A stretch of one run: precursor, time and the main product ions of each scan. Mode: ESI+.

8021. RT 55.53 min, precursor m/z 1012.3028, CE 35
m/z 281.1570 (6); m/z 325.0613 (45); m/z 327.1071 (22); m/z 327.9874 (7); m/z 341.0898 (43); m/z 342.1416 (14); m/z 355.0861 (83); m/z 355.9661 (10); m/z 358.7372 (5); m/z 370.8532 (62); m/z 414.9423 (15); m/z 429.0011 (100); m/z 429.9711 (18); m/z 444.7899 (26); m/z 446.0211 (11); m/z 502.8784 (61); m/z 962.5045 (27); m/z 963.5375 (27)

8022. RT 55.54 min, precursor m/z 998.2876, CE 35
m/z 282.3157 (7); m/z 325.9662 (12); m/z 341.4220 (10); m/z 354.9704 (8); m/z 356.3727 (8); m/z 370.7975 (22); m/z 372.1275 (13); m/z 428.7813 (16); m/z 501.7597 (31); m/z 644.2233 (27); m/z 691.5689 (8); m/z 774.6299 (26); m/z 775.2376 (9); m/z 799.9985 (13); m/z 931.4198 (45); m/z 962.3879 (17); m/z 963.3854 (100); m/z 980.4456 (19)

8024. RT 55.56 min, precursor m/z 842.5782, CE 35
m/z 265.2171 (2); m/z 267.2739 (5); m/z 269.2372 (4); m/z 287.2482 (2); m/z 357.2271 (2); m/z 359.2271 (40); m/z 361.3636 (44); m/z 363.3295 (5); m/z 487.3337 (2); m/z 521.2811 (3); m/z 553.4679 (5); m/z 571.5897 (11); m/z 579.4854 (3); m/z 645.4986 (7); m/z 663.4510 (100); m/z 789.3725 (3); m/z 807.4370 (14); m/z 824.9871 (7)

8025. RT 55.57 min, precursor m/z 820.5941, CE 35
m/z 297.3035 (9); m/z 337.2260 (43); m/z 339.3766 (8); m/z 358.2697 (11); m/z 423.2960 (9); m/z 521.5004 (9); m/z 541.4741 (13); m/z 545.5312 (16); m/z 561.4116 (8); m/z 609.4520 (17); m/z 623.8337 (18); m/z 641.3282 (100); m/z 657.3590 (8); m/z 676.5171 (11); m/z 753.2906 (12); m/z 785.1130 (13); m/z 785.7426 (8); m/z 803.2446 (8)

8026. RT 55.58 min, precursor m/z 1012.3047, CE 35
m/z 281.2200 (18); m/z 325.0700 (22); m/z 327.0628 (12); m/z 341.1375 (45); m/z 355.1284 (100); m/z 358.3591 (15); m/z 370.8935 (43); m/z 381.3889 (16); m/z 414.9520 (11); m/z 428.9928 (73); m/z 444.9590 (45); m/z 502.8092 (38); m/z 518.6934 (18); m/z 649.8122 (7); m/z 718.5342 (9); m/z 962.1714 (45); m/z 962.9510 (13); m/z 994.3235 (13)

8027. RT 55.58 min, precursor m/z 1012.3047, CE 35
m/z 281.1049 (10); m/z 325.0607 (37); m/z 327.0938 (13); m/z 341.1623 (41); m/z 355.1014 (66); m/z 356.2679 (12); m/z 370.9362 (36); m/z 371.9568 (8); m/z 415.2750 (8); m/z 428.9097 (100); m/z 429.9008 (27); m/z 444.9086 (37); m/z 502.1841 (14); m/z 502.9198 (37); m/z 503.8882 (9); m/z 709.2278 (6); m/z 962.6421 (31); m/z 963.5859 (10)

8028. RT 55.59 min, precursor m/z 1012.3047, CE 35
m/z 324.9786 (40); m/z 326.1597 (24); m/z 327.1187 (23); m/z 341.0851 (76); m/z 354.9666 (77); m/z 356.1292 (27); m/z 370.9749 (66); m/z 371.8909 (26); m/z 428.8882 (100); m/z 429.9691 (50); m/z 431.0771 (14); m/z 444.8937 (37); m/z 445.9122 (22); m/z 503.8858 (41); m/z 504.9055 (22); m/z 963.0527 (61); m/z 963.9867 (22); m/z 964.7031 (20)

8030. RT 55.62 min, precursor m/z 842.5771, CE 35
m/z 267.2398 (6); m/z 269.2440 (4); m/z 285.2593 (4); m/z 287.3140 (3); m/z 357.1615 (2); m/z 359.2954 (33); m/z 361.3253 (38); m/z 363.3638 (5); m/z 401.3759 (2); m/z 521.1935 (3); m/z 523.3619 (2); m/z 553.3935 (5); m/z 571.4628 (9); m/z 645.4198 (10); m/z 663.5270 (100); m/z 789.4035 (2); m/z 807.2215 (14); m/z 825.1625 (4)

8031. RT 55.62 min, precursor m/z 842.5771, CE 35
m/z 361.1830 (100); m/z 373.0457 (36); m/z 422.4273 (30); m/z 500.7814 (37); m/z 519.2046 (25); m/z 523.2729 (47); m/z 527.6110 (40); m/z 574.9207 (42); m/z 585.2775 (28); m/z 622.9307 (50); m/z 663.3414 (67); m/z 664.1582 (81); m/z 664.7734 (26); m/z 680.5804 (25); m/z 789.4291 (57); m/z 807.6306 (49); m/z 825.4257 (46); m/z 826.3322 (31)

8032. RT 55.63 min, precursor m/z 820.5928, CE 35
m/z 337.4190 (18); m/z 363.2424 (6); m/z 417.2474 (6); m/z 445.0394 (6); m/z 477.1570 (8); m/z 490.3518 (5); m/z 517.4598 (8); m/z 574.5377 (5); m/z 613.7017 (11); m/z 623.3877 (4); m/z 641.4184 (100); m/z 657.7320 (7); m/z 676.9398 (9); m/z 719.7172 (5); m/z 771.3148 (5); m/z 785.7889 (5); m/z 802.3290 (10); m/z 802.9891 (5)

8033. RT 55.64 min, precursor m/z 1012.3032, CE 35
m/z 281.0164 (10); m/z 296.9739 (8); m/z 325.2607 (25); m/z 326.8351 (17); m/z 341.1433 (46); m/z 354.3734 (7); m/z 355.1036 (55); m/z 358.7034 (8); m/z 370.9578 (56); m/z 428.9556 (100); m/z 444.9194 (24); m/z 502.8277 (51); m/z 518.7550 (7); m/z 707.7258 (8); m/z 911.6279 (9); m/z 946.9103 (9); m/z 961.8002 (7); m/z 962.4729 (49)

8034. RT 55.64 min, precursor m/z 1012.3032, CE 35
m/z 325.0559 (38); m/z 325.9930 (12); m/z 327.0258 (17); m/z 341.0193 (38); m/z 342.0544 (12); m/z 355.0522 (69); m/z 370.9742 (51); m/z 428.9304 (100); m/z 429.7768 (27); m/z 444.9303 (40); m/z 445.9952 (11); m/z 502.8062 (49); m/z 503.7606 (12); m/z 518.7506 (19); m/z 709.5832 (12); m/z 962.2230 (17); m/z 963.1666 (39); m/z 963.8362 (15)

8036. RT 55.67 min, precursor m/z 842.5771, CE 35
m/z 265.2439 (2); m/z 267.2655 (6); m/z 285.2644 (5); m/z 287.2243 (4); m/z 359.2529 (41); m/z 361.2259 (36); m/z 363.3847 (5); m/z 377.3495 (3); m/z 503.2714 (2); m/z 521.1375 (3); m/z 523.4428 (3); m/z 553.4769 (4); m/z 571.5199 (7); m/z 645.4615 (11); m/z 663.4088 (100); m/z 789.3013 (2); m/z 807.2988 (15); m/z 825.0144 (6)

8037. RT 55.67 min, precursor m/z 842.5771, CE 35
m/z 269.2946 (17); m/z 307.1145 (20); m/z 349.1103 (29); m/z 359.4315 (22); m/z 361.2141 (100); m/z 496.1624 (22); m/z 516.6274 (44); m/z 530.3708 (22); m/z 587.2448 (27); m/z 603.4808 (19); m/z 629.7703 (29); m/z 663.5768 (32); m/z 664.6672 (48); m/z 683.3960 (21); m/z 686.9066 (38); m/z 808.4947 (37); m/z 824.5593 (21); m/z 825.6068 (57)

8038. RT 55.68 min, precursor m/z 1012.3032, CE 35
m/z 281.2580 (10); m/z 297.0216 (9); m/z 325.1285 (44); m/z 327.1891 (5); m/z 341.1074 (36); m/z 355.0556 (77); m/z 358.0551 (6); m/z 358.7142 (14); m/z 370.8812 (68); m/z 415.1147 (8); m/z 429.0287 (100); m/z 444.9865 (42); m/z 502.8849 (37); m/z 518.7961 (9); m/z 912.5077 (6); m/z 961.3633 (8); m/z 962.5391 (53); m/z 994.4495 (8)

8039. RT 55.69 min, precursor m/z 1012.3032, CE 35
m/z 325.0327 (28); m/z 341.1249 (45); m/z 355.0239 (61); m/z 356.3338 (17); m/z 370.4223 (14); m/z 371.0608 (33); m/z 428.9828 (100); m/z 430.1217 (19); m/z 444.7838 (21); m/z 445.7419 (14); m/z 502.7712 (49); m/z 504.0742 (11); m/z 518.7756 (11); m/z 707.5035 (9); m/z 709.4702 (26); m/z 962.1018 (19); m/z 963.0771 (29); m/z 963.8499 (12)

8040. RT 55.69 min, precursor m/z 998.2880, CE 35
m/z 281.0329 (12); m/z 283.0302 (13); m/z 337.2071 (7); m/z 341.1698 (29); m/z 371.0442 (7); m/z 377.2545 (6); m/z 429.0235 (39); m/z 642.4669 (35); m/z 712.5823 (7); m/z 846.3933 (14); m/z 854.7607 (15); m/z 885.5281 (13); m/z 953.3083 (20); m/z 961.5748 (10); m/z 962.6550 (100); m/z 969.8730 (16); m/z 977.2866 (9); m/z 979.8708 (6)

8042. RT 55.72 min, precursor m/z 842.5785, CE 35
m/z 269.2891 (4); m/z 271.3209 (2); m/z 283.3048 (3); m/z 285.1709 (7); m/z 287.2682 (3); m/z 357.2965 (3); m/z 359.2948 (42); m/z 361.2633 (38); m/z 363.2935 (6); m/z 429.2624 (2); m/z 521.2858 (4); m/z 523.4095 (4); m/z 553.3514 (5); m/z 571.5143 (9); m/z 645.4622 (10); m/z 663.4119 (100); m/z 807.3234 (16); m/z 825.2332 (5)

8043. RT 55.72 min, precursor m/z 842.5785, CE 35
m/z 286.7936 (63); m/z 377.0650 (41); m/z 389.3439 (32); m/z 400.2227 (47); m/z 469.3322 (33); m/z 484.3324 (71); m/z 531.3309 (78); m/z 536.5607 (33); m/z 587.6345 (89); m/z 611.5369 (59); m/z 663.2180 (34); m/z 664.3990 (100); m/z 772.5487 (45); m/z 773.9099 (39); m/z 785.7553 (49); m/z 798.1013 (72); m/z 808.2106 (70); m/z 825.5030 (60)

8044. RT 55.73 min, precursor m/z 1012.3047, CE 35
m/z 280.8246 (6); m/z 324.9712 (34); m/z 327.0769 (9); m/z 339.1017 (9); m/z 341.0545 (41); m/z 355.0540 (93); m/z 370.9473 (72); m/z 415.0126 (13); m/z 429.0152 (100); m/z 444.9163 (34); m/z 502.8898 (71); m/z 717.4626 (6); m/z 879.7198 (8); m/z 951.5409 (8); m/z 958.2803 (9); m/z 961.7949 (31); m/z 962.4758 (29); m/z 993.3223 (9)

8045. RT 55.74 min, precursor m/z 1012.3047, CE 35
m/z 281.1220 (13); m/z 325.1601 (21); m/z 327.1144 (12); m/z 341.0230 (36); m/z 342.0797 (9); m/z 355.0925 (43); m/z 356.0959 (10); m/z 370.9254 (46); m/z 415.0234 (13); m/z 428.9666 (100); m/z 430.0812 (16); m/z 445.0173 (34); m/z 502.8405 (46); m/z 518.6552 (11); m/z 707.2910 (16); m/z 709.5604 (38); m/z 962.5710 (28); m/z 963.5461 (15)

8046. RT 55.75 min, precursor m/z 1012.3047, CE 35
m/z 324.9510 (51); m/z 340.9892 (73); m/z 355.0014 (74); m/z 356.0493 (54); m/z 370.9996 (54); m/z 371.8793 (24); m/z 428.9192 (95); m/z 430.0998 (59); m/z 444.7177 (45); m/z 502.7047 (28); m/z 503.7211 (31); m/z 504.7763 (24); m/z 519.5671 (26); m/z 707.4473 (100); m/z 708.7198 (23); m/z 709.4044 (99); m/z 710.4308 (66); m/z 964.5527 (34)

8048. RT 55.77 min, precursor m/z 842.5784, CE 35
m/z 267.2742 (5); m/z 269.2690 (6); m/z 285.2463 (6); m/z 287.2775 (5); m/z 359.2081 (46); m/z 361.2087 (43); m/z 363.2852 (5); m/z 521.2544 (3); m/z 523.2858 (3); m/z 553.4467 (7); m/z 571.4704 (9); m/z 579.4565 (3); m/z 645.5589 (11); m/z 663.3747 (100); m/z 806.6395 (4); m/z 807.3021 (15); m/z 824.7224 (5); m/z 825.4261 (4)

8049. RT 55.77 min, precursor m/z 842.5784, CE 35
m/z 309.3533 (40); m/z 337.2480 (36); m/z 359.2613 (74); m/z 361.2156 (32); m/z 430.3418 (32); m/z 445.5430 (25); m/z 485.1903 (24); m/z 527.3021 (39); m/z 557.2491 (40); m/z 561.5317 (69); m/z 663.5390 (39); m/z 664.3934 (100); m/z 678.3889 (24); m/z 743.5035 (38); m/z 762.2886 (29); m/z 823.9133 (37); m/z 824.5555 (30); m/z 825.5615 (50)

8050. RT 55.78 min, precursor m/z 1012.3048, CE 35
m/z 280.8236 (19); m/z 325.0775 (26); m/z 327.0350 (6); m/z 341.1149 (69); m/z 355.0653 (39); m/z 371.0069 (32); m/z 415.0941 (7); m/z 428.9447 (100); m/z 444.7149 (36); m/z 502.9477 (56); m/z 641.5555 (5); m/z 701.6679 (5); m/z 707.4872 (7); m/z 728.4072 (7); m/z 741.5328 (11); m/z 757.6586 (9); m/z 962.3047 (55); m/z 967.8582 (5)

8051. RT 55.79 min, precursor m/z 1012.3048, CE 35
m/z 281.1754 (7); m/z 325.1061 (23); m/z 327.1607 (10); m/z 341.0721 (33); m/z 342.1939 (8); m/z 355.1208 (51); m/z 370.9144 (33); m/z 428.2393 (7); m/z 429.0740 (61); m/z 429.9628 (10); m/z 445.0738 (27); m/z 502.4373 (11); m/z 503.0624 (26); m/z 707.4377 (39); m/z 709.3508 (100); m/z 851.8735 (9); m/z 961.8252 (9); m/z 963.1827 (23)

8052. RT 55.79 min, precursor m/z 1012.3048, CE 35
m/z 325.1163 (14); m/z 341.0935 (11); m/z 342.0671 (10); m/z 355.0274 (18); m/z 356.0980 (15); m/z 371.2393 (15); m/z 429.0063 (22); m/z 429.8489 (16); m/z 445.0014 (11); m/z 445.9740 (13); m/z 502.8973 (21); m/z 503.9011 (11); m/z 504.8306 (6); m/z 707.4601 (22); m/z 709.3816 (100); m/z 710.4066 (36); m/z 963.4939 (16); m/z 964.2827 (8)

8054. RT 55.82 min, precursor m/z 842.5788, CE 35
m/z 267.2324 (6); m/z 269.2982 (5); m/z 283.1981 (3); m/z 285.3354 (8); m/z 359.2325 (47); m/z 361.2866 (40); m/z 363.2511 (7); m/z 521.5120 (3); m/z 553.5499 (5); m/z 571.5222 (9); m/z 645.4775 (11); m/z 662.8161 (12); m/z 663.4377 (100); m/z 789.3766 (3); m/z 806.6670 (5); m/z 807.3217 (12); m/z 823.4113 (5); m/z 825.3148 (8)

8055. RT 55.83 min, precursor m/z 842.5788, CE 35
m/z 309.2139 (19); m/z 339.1195 (17); m/z 353.1329 (24); m/z 361.3142 (24); m/z 362.2519 (19); m/z 363.4084 (17); m/z 416.9204 (21); m/z 523.3192 (17); m/z 563.7431 (21); m/z 602.5581 (18); m/z 663.4059 (23); m/z 664.4056 (100); m/z 715.4708 (19); m/z 725.7643 (17); m/z 757.6139 (17); m/z 775.1667 (22); m/z 808.0400 (34); m/z 826.4315 (29)

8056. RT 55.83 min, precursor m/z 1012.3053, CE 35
m/z 280.9121 (11); m/z 296.8669 (8); m/z 325.0779 (25); m/z 327.2212 (14); m/z 341.1710 (55); m/z 355.1602 (61); m/z 358.0488 (5); m/z 371.2170 (45); m/z 398.2151 (6); m/z 415.0827 (10); m/z 429.0974 (100); m/z 444.8903 (61); m/z 502.6772 (18); m/z 701.7980 (6); m/z 707.2999 (6); m/z 740.3610 (6); m/z 868.8602 (6); m/z 962.2870 (27)

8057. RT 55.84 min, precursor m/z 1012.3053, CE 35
m/z 325.0360 (10); m/z 341.0449 (16); m/z 342.0656 (5); m/z 355.1501 (21); m/z 356.1394 (5); m/z 370.8506 (20); m/z 415.1563 (5); m/z 429.1326 (29); m/z 429.9710 (9); m/z 444.9451 (9); m/z 502.7418 (20); m/z 503.7906 (5); m/z 707.4078 (27); m/z 709.4242 (100); m/z 851.6400 (10); m/z 961.7584 (7); m/z 963.0305 (10); m/z 963.6599 (6)

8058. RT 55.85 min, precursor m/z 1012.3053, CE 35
m/z 324.9821 (7); m/z 341.0078 (10); m/z 342.0875 (5); m/z 355.1103 (15); m/z 370.8748 (11); m/z 428.9200 (19); m/z 429.9636 (13); m/z 430.9336 (6); m/z 444.9453 (7); m/z 502.9338 (8); m/z 504.0111 (7); m/z 546.6973 (6); m/z 707.3279 (35); m/z 708.6666 (24); m/z 709.4069 (100); m/z 710.5254 (36); m/z 851.6667 (7); m/z 963.4863 (11)

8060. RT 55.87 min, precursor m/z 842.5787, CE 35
m/z 267.2818 (7); m/z 269.2255 (4); m/z 281.3230 (3); m/z 285.2809 (4); m/z 287.2954 (4); m/z 359.2169 (41); m/z 361.3209 (37); m/z 363.2675 (6); m/z 521.3754 (3); m/z 523.3124 (4); m/z 553.5020 (6); m/z 571.4689 (9); m/z 645.3732 (7); m/z 663.3893 (100); m/z 789.3469 (3); m/z 807.2968 (14); m/z 823.5927 (3); m/z 825.3401 (5)

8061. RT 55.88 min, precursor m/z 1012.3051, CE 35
m/z 281.0364 (21); m/z 324.9836 (36); m/z 327.0240 (19); m/z 341.0750 (76); m/z 355.1784 (84); m/z 358.1544 (14); m/z 370.9276 (75); m/z 428.4922 (23); m/z 429.0958 (100); m/z 444.9342 (84); m/z 502.7987 (70); m/z 518.7194 (49); m/z 577.8784 (11); m/z 709.9708 (11); m/z 854.7368 (13); m/z 899.6503 (12); m/z 962.0540 (25); m/z 962.7787 (46)

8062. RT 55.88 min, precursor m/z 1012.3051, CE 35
m/z 281.0687 (2); m/z 324.9670 (5); m/z 340.9267 (7); m/z 354.9937 (11); m/z 356.2406 (5); m/z 370.8724 (5); m/z 372.0179 (2); m/z 428.8330 (15); m/z 429.8298 (2); m/z 444.9421 (8); m/z 502.9096 (13); m/z 545.2104 (4); m/z 547.4894 (8); m/z 707.3822 (36); m/z 709.3961 (100); m/z 851.5538 (7); m/z 962.8384 (3); m/z 963.5275 (4)

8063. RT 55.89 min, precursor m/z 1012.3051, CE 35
m/z 325.1440 (2); m/z 341.0523 (2); m/z 355.0866 (6); m/z 356.1491 (2); m/z 370.9869 (2); m/z 428.9365 (5); m/z 429.9696 (4); m/z 444.9829 (3); m/z 446.3925 (2); m/z 502.7368 (2); m/z 504.0155 (5); m/z 547.5298 (5); m/z 707.4119 (32); m/z 709.2973 (100); m/z 710.4965 (22); m/z 851.5980 (6); m/z 963.6770 (3); m/z 964.5459 (2)

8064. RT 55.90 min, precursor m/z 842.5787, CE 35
m/z 359.2938 (28); m/z 360.3984 (36); m/z 362.2082 (28); m/z 467.7117 (29); m/z 522.9122 (100); m/z 523.6121 (32); m/z 531.6801 (33); m/z 554.3636 (84); m/z 594.1970 (35); m/z 646.4086 (65); m/z 659.8979 (47); m/z 664.3568 (49); m/z 788.7885 (69); m/z 798.4362 (34); m/z 807.4848 (63); m/z 808.3422 (41); m/z 824.7134 (66); m/z 825.4189 (46)

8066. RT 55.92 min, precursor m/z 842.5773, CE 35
m/z 267.1904 (4); m/z 269.1841 (5); m/z 359.1647 (42); m/z 361.2668 (35); m/z 363.3783 (6); m/z 487.4556 (3); m/z 505.2025 (3); m/z 521.1304 (5); m/z 553.5058 (6); m/z 571.3842 (7); m/z 645.6035 (9); m/z 663.3345 (100); m/z 791.2642 (3); m/z 806.8072 (9); m/z 807.4461 (14); m/z 823.6751 (3); m/z 824.5009 (3); m/z 825.2957 (9)

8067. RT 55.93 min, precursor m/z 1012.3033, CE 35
m/z 281.1842 (25); m/z 324.9885 (31); m/z 327.1126 (16); m/z 341.2097 (24); m/z 355.0808 (62); m/z 358.7177 (12); m/z 370.8964 (50); m/z 429.1237 (100); m/z 444.8425 (22); m/z 503.0122 (28); m/z 545.5536 (11); m/z 699.7075 (7); m/z 707.5247 (25); m/z 743.3005 (10); m/z 779.2845 (7); m/z 872.7321 (9); m/z 913.6348 (6); m/z 962.4706 (47)

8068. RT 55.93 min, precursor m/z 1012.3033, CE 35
m/z 324.9924 (5); m/z 341.1424 (7); m/z 355.0158 (11); m/z 370.8395 (11); m/z 415.0651 (2); m/z 428.9727 (14); m/z 429.9917 (4); m/z 444.9626 (7); m/z 445.9203 (2); m/z 502.8234 (9); m/z 518.7791 (4); m/z 545.3705 (3); m/z 547.4709 (6); m/z 707.4164 (47); m/z 709.3878 (100); m/z 851.5734 (6); m/z 962.4775 (6); m/z 963.4819 (4)

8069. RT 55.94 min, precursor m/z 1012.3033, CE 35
m/z 341.0906 (4); m/z 356.0299 (3); m/z 370.8578 (6); m/z 429.0096 (7); m/z 430.0509 (8); m/z 444.9313 (5); m/z 445.9198 (3); m/z 502.9401 (4); m/z 545.3496 (5); m/z 547.4811 (4); m/z 707.3587 (44); m/z 708.6562 (19); m/z 709.4335 (100); m/z 710.5524 (32); m/z 851.5077 (5); m/z 852.5955 (3); m/z 963.3674 (3); m/z 964.3062 (3)

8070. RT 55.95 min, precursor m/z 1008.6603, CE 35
m/z 288.3144 (9); m/z 363.2226 (13); m/z 400.1296 (18); m/z 419.1883 (15); m/z 459.3643 (11); m/z 546.6039 (19); m/z 593.4585 (19); m/z 603.3955 (15); m/z 605.4059 (23); m/z 643.3530 (16); m/z 673.5231 (11); m/z 705.5396 (100); m/z 706.6274 (10); m/z 845.5835 (15); m/z 917.7369 (15); m/z 919.8599 (9); m/z 923.2833 (13); m/z 989.4430 (18)

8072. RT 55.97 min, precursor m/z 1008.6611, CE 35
m/z 361.4258 (4); m/z 363.2288 (27); m/z 525.0491 (2); m/z 541.4586 (2); m/z 555.3680 (2); m/z 557.4429 (2); m/z 575.4048 (6); m/z 593.4407 (2); m/z 649.5121 (15); m/z 666.7984 (8); m/z 667.4973 (100); m/z 668.6306 (4); m/z 705.2933 (5); m/z 706.3758 (2); m/z 793.4116 (2); m/z 811.2965 (13); m/z 829.1031 (3); m/z 923.5596 (2)

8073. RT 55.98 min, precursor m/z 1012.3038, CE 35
m/z 281.0902 (21); m/z 325.0732 (46); m/z 327.0378 (11); m/z 341.0790 (47); m/z 355.1449 (57); m/z 370.6593 (16); m/z 371.2917 (30); m/z 415.1840 (11); m/z 429.0359 (100); m/z 444.9460 (52); m/z 502.8737 (31); m/z 518.8572 (13); m/z 667.6898 (8); m/z 708.4524 (14); m/z 960.7224 (8); m/z 961.9707 (33); m/z 962.7556 (15); m/z 993.7089 (7)

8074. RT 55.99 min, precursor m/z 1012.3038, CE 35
m/z 325.0978 (3); m/z 326.6729 (2); m/z 340.9186 (6); m/z 346.9671 (2); m/z 355.0307 (8); m/z 370.7864 (7); m/z 371.8848 (2); m/z 429.0435 (12); m/z 430.2534 (3); m/z 444.8697 (6); m/z 502.7451 (6); m/z 545.5536 (4); m/z 547.3859 (6); m/z 707.3443 (51); m/z 709.3881 (100); m/z 851.7792 (8); m/z 962.4452 (4); m/z 963.6155 (5)

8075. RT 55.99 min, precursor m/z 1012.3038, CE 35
m/z 325.0616 (3); m/z 341.1172 (3); m/z 355.3317 (5); m/z 356.1028 (2); m/z 370.9306 (3); m/z 372.2536 (2); m/z 429.0244 (3); m/z 430.0913 (6); m/z 503.0476 (5); m/z 504.0366 (3); m/z 545.5071 (4); m/z 547.3311 (8); m/z 707.4305 (46); m/z 708.6393 (25); m/z 709.4559 (100); m/z 710.4983 (28); m/z 851.5455 (5); m/z 963.2930 (2)

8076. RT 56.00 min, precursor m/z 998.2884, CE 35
m/z 337.4098 (39); m/z 444.7780 (44); m/z 546.4819 (39); m/z 618.7576 (64); m/z 624.5706 (51); m/z 641.6730 (100); m/z 642.5626 (73); m/z 654.8245 (39); m/z 712.3906 (57); m/z 713.4021 (72); m/z 753.6541 (69); m/z 775.3354 (49); m/z 883.0897 (33); m/z 888.6970 (34); m/z 899.6796 (38); m/z 908.8595 (58); m/z 910.7583 (52); m/z 913.4017 (54)

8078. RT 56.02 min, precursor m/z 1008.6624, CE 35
m/z 358.8579 (1); m/z 361.1986 (4); m/z 363.2436 (30); m/z 365.3955 (5); m/z 431.3918 (2); m/z 501.3447 (1); m/z 515.3945 (1); m/z 525.4407 (3); m/z 555.4832 (2); m/z 575.4052 (7); m/z 593.5379 (3); m/z 649.5203 (15); m/z 667.3961 (100); m/z 668.5325 (3); m/z 705.4469 (2); m/z 793.3888 (3); m/z 811.2725 (14); m/z 829.1578 (2)

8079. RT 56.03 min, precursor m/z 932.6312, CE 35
m/z 269.1560 (46); m/z 337.3120 (57); m/z 445.7209 (86); m/z 480.9911 (57); m/z 521.5932 (79); m/z 524.5163 (58); m/z 599.1938 (48); m/z 633.4158 (56); m/z 636.6382 (88); m/z 653.5265 (100); m/z 671.4927 (44); m/z 683.2908 (68); m/z 732.6319 (64); m/z 781.7881 (76); m/z 801.3384 (62); m/z 872.7888 (58); m/z 879.5421 (51); m/z 890.2350 (58)

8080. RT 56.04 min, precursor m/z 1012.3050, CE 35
m/z 281.3088 (21); m/z 325.1092 (35); m/z 327.0270 (8); m/z 341.0937 (57); m/z 355.0833 (53); m/z 370.8931 (45); m/z 428.9878 (100); m/z 444.9003 (34); m/z 502.9561 (23); m/z 518.9813 (6); m/z 619.5131 (6); m/z 685.6406 (8); m/z 707.1929 (9); m/z 923.7716 (6); m/z 944.4219 (6); m/z 962.1306 (31); m/z 962.8550 (19); m/z 993.8513 (7)

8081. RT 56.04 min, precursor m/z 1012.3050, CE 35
m/z 325.1917 (3); m/z 341.0163 (3); m/z 342.0102 (2); m/z 355.0381 (6); m/z 370.3771 (2); m/z 371.1597 (5); m/z 372.0943 (1); m/z 429.1281 (8); m/z 430.1502 (2); m/z 445.1047 (4); m/z 502.8498 (3); m/z 545.4054 (2); m/z 547.4812 (9); m/z 707.4630 (49); m/z 709.3467 (100); m/z 851.4844 (9); m/z 962.5798 (3); m/z 963.7356 (2)

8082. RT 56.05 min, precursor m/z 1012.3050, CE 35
m/z 325.0224 (2); m/z 340.9989 (3); m/z 342.1214 (2); m/z 355.0351 (2); m/z 356.0703 (2); m/z 370.9710 (3); m/z 405.1942 (2); m/z 429.0463 (3); m/z 430.0736 (4); m/z 502.8159 (3); m/z 545.2691 (4); m/z 547.3707 (6); m/z 707.3663 (54); m/z 708.5173 (17); m/z 709.4719 (100); m/z 710.3718 (33); m/z 851.6646 (8); m/z 852.6840 (3)

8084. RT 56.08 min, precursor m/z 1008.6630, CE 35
m/z 359.2827 (2); m/z 361.3030 (5); m/z 363.3171 (33); m/z 365.3235 (3); m/z 507.3751 (3); m/z 515.5838 (2); m/z 529.2532 (3); m/z 555.3562 (3); m/z 575.4221 (9); m/z 593.4247 (2); m/z 649.5084 (23); m/z 667.4932 (100); m/z 668.5560 (3); m/z 775.4745 (3); m/z 793.4368 (2); m/z 811.5294 (13); m/z 828.5814 (2); m/z 829.4507 (5)

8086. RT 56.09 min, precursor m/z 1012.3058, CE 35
m/z 281.1198 (20); m/z 324.9627 (24); m/z 341.0702 (55); m/z 355.1614 (78); m/z 371.0602 (66); m/z 429.0783 (100); m/z 444.8693 (35); m/z 502.9255 (26); m/z 652.8075 (17); m/z 695.8798 (10); m/z 707.4157 (37); m/z 727.4053 (16); m/z 730.2933 (14); m/z 914.3892 (12); m/z 946.4542 (11); m/z 948.5171 (15); m/z 962.7400 (11); m/z 993.6232 (18)

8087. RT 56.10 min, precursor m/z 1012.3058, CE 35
m/z 325.0586 (5); m/z 341.1622 (3); m/z 342.1336 (2); m/z 346.9589 (1); m/z 355.1036 (4); m/z 371.0525 (5); m/z 405.2719 (1); m/z 429.0147 (3); m/z 430.0685 (2); m/z 444.9543 (2); m/z 445.9370 (2); m/z 502.8668 (3); m/z 545.4482 (3); m/z 547.3378 (5); m/z 707.4684 (55); m/z 709.4018 (100); m/z 851.6025 (7); m/z 977.1637 (1)

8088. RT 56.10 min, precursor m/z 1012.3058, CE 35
m/z 324.9942 (2); m/z 340.9107 (2); m/z 355.0975 (3); m/z 370.7807 (3); m/z 428.8937 (4); m/z 429.9727 (2); m/z 444.9735 (2); m/z 445.9003 (2); m/z 502.8232 (2); m/z 545.2859 (2); m/z 547.3566 (6); m/z 548.4862 (3); m/z 707.3425 (59); m/z 708.5353 (17); m/z 709.4757 (100); m/z 710.4475 (32); m/z 851.4924 (7); m/z 852.5986 (3)

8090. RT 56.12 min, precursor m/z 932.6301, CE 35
m/z 311.3002 (14); m/z 319.2419 (1); m/z 337.2238 (27); m/z 339.3291 (3); m/z 377.3438 (1); m/z 493.2706 (3); m/z 499.4086 (4); m/z 507.4451 (2); m/z 573.4240 (100); m/z 590.9263 (31); m/z 591.5347 (60); m/z 735.3324 (14); m/z 752.8607 (2); m/z 800.5253 (1); m/z 865.6111 (1); m/z 885.4846 (1); m/z 897.3413 (2); m/z 913.0759 (1)

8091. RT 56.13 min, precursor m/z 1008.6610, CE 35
m/z 347.2406 (31); m/z 429.8349 (38); m/z 629.1254 (22); m/z 649.6798 (23); m/z 652.8469 (36); m/z 667.2857 (100); m/z 680.2424 (25); m/z 705.0513 (62); m/z 714.7363 (22); m/z 720.6708 (25); m/z 752.7795 (36); m/z 819.7133 (24); m/z 856.7747 (30); m/z 894.9375 (23); m/z 907.5931 (58); m/z 913.7352 (22); m/z 943.0590 (27); m/z 962.5675 (40)

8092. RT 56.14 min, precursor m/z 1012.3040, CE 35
m/z 325.0544 (39); m/z 326.8515 (21); m/z 341.1439 (76); m/z 355.0955 (63); m/z 370.6657 (30); m/z 428.8423 (100); m/z 429.4952 (18); m/z 445.0119 (30); m/z 503.0019 (46); m/z 670.6323 (16); m/z 675.7814 (16); m/z 801.8967 (10); m/z 871.6722 (14); m/z 897.9207 (10); m/z 962.1272 (11); m/z 962.8181 (28); m/z 994.4724 (13); m/z 995.6718 (16)

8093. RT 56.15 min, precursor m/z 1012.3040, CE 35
m/z 325.0893 (3); m/z 341.0013 (3); m/z 342.1067 (1); m/z 355.0578 (4); m/z 356.1382 (3); m/z 370.8159 (3); m/z 372.1147 (1); m/z 428.9048 (6); m/z 429.7672 (2); m/z 502.9047 (4); m/z 545.3665 (7); m/z 547.4759 (4); m/z 707.4996 (81); m/z 709.4448 (100); m/z 851.6897 (9); m/z 947.2140 (2); m/z 962.4589 (1); m/z 994.7101 (1)

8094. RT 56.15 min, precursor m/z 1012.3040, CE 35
m/z 341.0120 (2); m/z 356.0860 (3); m/z 357.1527 (2); m/z 370.8923 (3); m/z 428.8467 (3); m/z 444.8050 (3); m/z 446.1606 (3); m/z 545.3682 (4); m/z 547.2500 (6); m/z 707.3956 (83); m/z 708.5795 (40); m/z 709.4694 (100); m/z 710.3939 (26); m/z 711.4651 (3); m/z 851.6046 (9); m/z 852.5946 (5); m/z 963.4856 (3); m/z 964.5090 (4)

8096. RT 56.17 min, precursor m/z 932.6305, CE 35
m/z 311.3551 (13); m/z 337.2506 (25); m/z 339.3036 (2); m/z 481.5859 (2); m/z 493.3228 (1); m/z 499.4434 (2); m/z 572.8439 (5); m/z 573.4573 (94); m/z 589.7225 (1); m/z 591.3729 (100); m/z 735.4292 (8); m/z 752.5664 (3); m/z 877.4512 (1); m/z 882.6620 (1); m/z 896.5457 (1); m/z 913.4091 (1)

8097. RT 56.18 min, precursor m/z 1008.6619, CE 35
m/z 305.1134 (22); m/z 337.3912 (27); m/z 667.7231 (39); m/z 679.1875 (26); m/z 683.5709 (22); m/z 705.4370 (40); m/z 713.4186 (48); m/z 752.4537 (21); m/z 783.5006 (29); m/z 853.0942 (28); m/z 853.8973 (36); m/z 859.5811 (41); m/z 868.9556 (26); m/z 938.7924 (29); m/z 941.7434 (32); m/z 964.3423 (55); m/z 976.2297 (21); m/z 990.3363 (100)

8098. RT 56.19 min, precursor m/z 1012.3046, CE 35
m/z 324.9472 (2); m/z 341.1007 (3); m/z 342.1983 (2); m/z 355.0476 (4); m/z 370.8961 (1); m/z 372.1752 (1); m/z 405.0532 (1); m/z 428.9566 (5); m/z 444.9346 (2); m/z 503.0485 (3); m/z 503.8135 (2); m/z 545.4346 (4); m/z 547.4271 (8); m/z 707.4512 (71); m/z 709.4857 (100); m/z 719.8048 (1); m/z 851.7227 (11); m/z 963.2245 (2)

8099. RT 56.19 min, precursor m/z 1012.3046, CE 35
m/z 325.0701 (49); m/z 340.9577 (85); m/z 355.1201 (100); m/z 389.4484 (39); m/z 414.9014 (35); m/z 421.0913 (22); m/z 428.5181 (25); m/z 429.1368 (67); m/z 444.9589 (56); m/z 502.7188 (27); m/z 518.7728 (30); m/z 688.5830 (27); m/z 707.3539 (91); m/z 708.2935 (34); m/z 906.3136 (58); m/z 961.7483 (57); m/z 962.5645 (89); m/z 973.4634 (36)

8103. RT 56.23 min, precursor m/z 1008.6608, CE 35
m/z 376.2843 (39); m/z 410.1401 (33); m/z 570.5402 (100); m/z 595.2809 (59); m/z 609.1462 (49); m/z 667.2529 (32); m/z 703.3741 (37); m/z 705.3091 (41); m/z 715.3474 (35); m/z 720.7942 (37); m/z 753.2898 (41); m/z 775.5887 (36); m/z 893.8165 (64); m/z 903.7277 (65); m/z 907.7643 (39); m/z 911.8424 (34); m/z 923.5221 (45); m/z 989.3669 (100)

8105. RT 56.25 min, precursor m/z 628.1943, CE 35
m/z 191.0550 (7); m/z 207.2005 (20); m/z 223.1856 (18); m/z 267.1850 (11); m/z 354.9752 (38); m/z 370.9585 (100); m/z 375.0806 (10); m/z 414.8486 (7); m/z 428.7766 (10); m/z 437.4016 (6); m/z 445.0145 (17); m/z 567.3623 (11); m/z 592.2034 (48); m/z 592.9984 (18); m/z 595.3582 (7); m/z 609.2292 (18); m/z 610.1983 (43); m/z 611.3931 (11)

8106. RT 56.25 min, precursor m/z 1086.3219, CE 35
m/z 325.1045 (100); m/z 327.0564 (15); m/z 341.0118 (41); m/z 342.0230 (25); m/z 355.0603 (94); m/z 370.8995 (59); m/z 372.1472 (24); m/z 428.9678 (81); m/z 429.8921 (17); m/z 444.9665 (34); m/z 490.1147 (21); m/z 519.9795 (24); m/z 970.7104 (20); m/z 1000.7551 (16); m/z 1013.8547 (15); m/z 1019.8228 (16); m/z 1036.2136 (18); m/z 1037.8242 (26)

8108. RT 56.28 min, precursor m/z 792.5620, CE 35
m/z 269.2602 (3); m/z 281.1881 (4); m/z 287.1347 (3); m/z 309.2554 (29); m/z 335.2180 (3); m/z 361.2343 (6); m/z 370.9522 (3); m/z 371.9350 (3); m/z 503.5537 (5); m/z 521.2667 (4); m/z 595.3814 (16); m/z 609.1077 (3); m/z 613.3736 (100); m/z 614.5831 (4); m/z 756.9310 (5); m/z 772.5554 (3); m/z 773.5331 (3); m/z 775.2957 (5)

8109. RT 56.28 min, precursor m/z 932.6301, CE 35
m/z 485.4708 (67); m/z 573.5154 (97); m/z 604.4109 (54); m/z 617.7122 (55); m/z 665.4960 (52); m/z 698.7512 (50); m/z 721.6961 (77); m/z 782.6701 (49); m/z 799.7548 (61); m/z 836.0356 (51); m/z 846.6607 (62); m/z 855.7227 (42); m/z 865.6230 (62); m/z 881.8114 (95); m/z 885.7668 (100); m/z 888.5975 (45); m/z 901.0589 (65); m/z 913.3936 (57)

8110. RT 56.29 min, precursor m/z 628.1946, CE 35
m/z 207.0917 (14); m/z 223.0534 (69); m/z 267.1520 (17); m/z 354.9666 (54); m/z 370.8795 (100); m/z 372.3293 (13); m/z 373.0979 (15); m/z 415.1979 (45); m/z 434.8904 (11); m/z 444.8488 (29); m/z 476.4704 (14); m/z 564.4444 (13); m/z 578.3189 (16); m/z 592.5755 (67); m/z 607.8260 (14); m/z 609.4312 (21); m/z 610.1345 (59); m/z 611.1186 (76)

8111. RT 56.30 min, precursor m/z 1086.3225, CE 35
m/z 325.1698 (15); m/z 341.8428 (8); m/z 355.1695 (100); m/z 415.2192 (8); m/z 430.0193 (15); m/z 444.8674 (34); m/z 503.0515 (34); m/z 503.7626 (10); m/z 759.5886 (8); m/z 785.9102 (8); m/z 808.8954 (8); m/z 813.5586 (11); m/z 876.3988 (11); m/z 998.4764 (11); m/z 1036.7667 (31); m/z 1037.4672 (29); m/z 1059.6844 (27); m/z 1068.8076 (33)

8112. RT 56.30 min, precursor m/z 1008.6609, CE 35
m/z 579.2065 (55); m/z 648.7259 (62); m/z 684.6424 (76); m/z 696.9720 (48); m/z 703.3719 (31); m/z 705.6326 (29); m/z 707.5084 (42); m/z 714.9307 (100); m/z 723.3312 (63); m/z 724.4253 (43); m/z 725.3916 (31); m/z 727.4615 (27); m/z 802.3691 (42); m/z 835.8508 (27); m/z 856.5809 (32); m/z 881.5221 (63); m/z 883.8304 (30); m/z 964.6776 (52)

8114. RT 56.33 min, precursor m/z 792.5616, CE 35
m/z 269.2237 (2); m/z 281.1615 (2); m/z 287.3507 (6); m/z 309.2409 (32); m/z 311.3437 (2); m/z 355.2369 (2); m/z 361.2721 (8); m/z 370.9399 (2); m/z 503.1747 (4); m/z 521.5174 (3); m/z 595.4455 (17); m/z 609.0401 (3); m/z 613.3807 (100); m/z 614.3514 (4); m/z 757.3284 (11); m/z 772.6429 (2); m/z 773.5845 (3); m/z 775.4163 (2)

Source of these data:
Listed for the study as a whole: Physcomitrium patens, blank sample
Instrument: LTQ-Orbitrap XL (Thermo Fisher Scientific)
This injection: tissue: gametophore; strain: Gransden; treatment: 18O treatment; organism: Physcomitrium patens
Dataset: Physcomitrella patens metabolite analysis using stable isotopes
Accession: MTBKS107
